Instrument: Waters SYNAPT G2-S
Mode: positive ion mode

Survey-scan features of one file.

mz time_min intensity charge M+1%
605.481 12.54 2.9e2 - -
570.452 12.54 2.6e2 - -
945.798 12.54 1.8e2 - -
325.216 12.56 3.0e2 - -
241.237 12.56 5.1e2 - -
902.530 12.56 4.4e2 - -
1132.450 12.56 3.1e2 - -
1021.370 12.56 2.6e2 - -
277.216 12.56 2.6e2 - -
798.533 12.56 2.6e2 - -
363.307 12.56 2.4e2 - -
407.336 12.56 2.2e2 - -
272.258 12.57 5.2e2 - -
810.556 12.57 4.3e2 - -
787.489 12.57 3.6e2 - -
467.366 12.57 3.5e2 - -
468.385 12.58 5.7e2 - -
722.511 12.58 4.7e2 - -
371.328 12.58 4.4e2 - -
444.336 12.58 3.4e2 - -
723.503 12.58 3.1e2 - -
591.495 12.58 3.0e2 - -
1132.459 12.58 2.6e2 - -
799.569 12.58 1.7e2 - -
399.324 12.58 4.2e2 - -
789.559 12.58 4.0e2 - -
269.227 12.58 4.0e2 - -
835.535 12.58 3.8e2 - -
869.558 12.58 3.2e2 - -
400.379 12.58 2.8e2 - -
926.712 12.58 2.7e2 - -
591.533 12.58 2.3e2 - -
827.553 12.58 2.0e2 - -
725.510 12.59 5.7e2 - -
678.479 12.59 5.2e2 - -
907.535 12.59 4.2e2 - -
228.233 12.59 3.8e2 - -
322.311 12.59 3.6e2 - -
425.371 12.59 3.6e2 - -
902.521 12.59 3.5e2 - -
